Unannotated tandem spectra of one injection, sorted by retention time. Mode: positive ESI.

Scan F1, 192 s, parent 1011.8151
1011.8106:100 951.7072:3 727.5358:11 667.5184:76 635.4865:3 309.2105:4

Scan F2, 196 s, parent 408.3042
408.3103:17 391.2842:66 362.3042:3 279.1587:10 266.1724:4 261.1496:4 250.1783:13 221.1748:12 167.0332:16 149.0230:100 113.1329:4 71.0880:3

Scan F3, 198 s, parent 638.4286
638.4277:100 621.3164:2 582.2768:8 582.2426:1 581.2742:1 578.2687:2 578.1886:1 534.2319:1 526.2221:2 393.0871:1 354.1914:3 353.1893:2 298.1254:1 184.0722:1 165.0302:1 59.0629:16

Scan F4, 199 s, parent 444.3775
444.3793:100 427.3866:2 427.3695:13 427.3188:3 427.3007:10 427.2678:2 427.2401:2 399.2431:2 384.2929:2 384.2466:8 357.2076:1 342.2609:1 324.2315:29 323.2233:19 315.1848:10 256.3015:2 185.1115:5 175.9233:2 165.0920:2 149.0984:2 132.1398:2 123.0833:2 102.1266:6 100.1191:2 95.0825:2 88.1167:4 59.0635:31 57.0772:3

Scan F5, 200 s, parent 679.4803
679.4734:100 677.3013:1 668.0865:1 619.4666:2 619.4262:1 619.2839:2 619.2541:1 619.1853:12 619.1294:1 618.1859:1 617.3817:1 617.2291:1 617.2087:1 578.4378:1 578.4133:1 531.2767:1 487.2634:1 396.2839:1 288.3158:1 287.3046:1 286.3150:1 219.1792:1 185.0756:2 184.0732:13 100.1124:4 83.0885:1

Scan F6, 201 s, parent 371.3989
371.3936:8 355.0726:3 354.1888:4 326.3056:17 311.1862:4 311.1357:4 294.2042:4 284.1884:4 259.1904:4 129.0539:10 111.0428:4 100.1068:3 88.1128:100 59.0619:13

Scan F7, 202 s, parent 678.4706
678.4688:100 618.1826:67 617.1870:5 617.1653:7 616.1739:3 288.3133:2 287.3129:6 286.3101:7 184.0720:18

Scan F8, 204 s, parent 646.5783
646.5737:23 256.2995:100

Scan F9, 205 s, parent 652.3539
652.3527:100 635.3735:2 617.3079:1 616.1512:2 592.2383:1 592.1353:1 590.1484:1 261.1196:2 184.0740:2 88.1132:20

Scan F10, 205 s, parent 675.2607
675.2649:100 657.4320:1 631.1363:1 619.3179:1 617.2097:1 617.1812:7 616.1971:2 616.1742:4 615.2669:1 615.1805:21 614.1932:2 597.1638:1 571.1912:1 546.3172:1 498.1342:1 335.1189:1 285.1301:1 224.0282:1 191.1049:1

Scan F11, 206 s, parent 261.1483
261.1503:82 219.1293:30 201.0945:19 201.0310:24 200.9724:19 180.9760:27 160.0308:13 159.9856:34 159.0320:60 158.9946:17 141.0356:20 140.9967:24 140.9892:16 140.9607:40 140.0021:48 99.9781:27 98.9749:100 96.9610:13

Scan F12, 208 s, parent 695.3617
695.3689:100 677.4778:1 635.2004:13 580.5370:28 413.2664:2 177.1130:1 59.0628:6

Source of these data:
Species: Rattus norvegicus
Sample: time: 4 week of age; sex: Male; method: RP LC-QTOF; material: plasma; strain: low capacity runner (LCR); treatment: untrained control
Title: Metabolomics Workbench ST000759 - GNPS - Age and exercise effect on metabolomics in rats
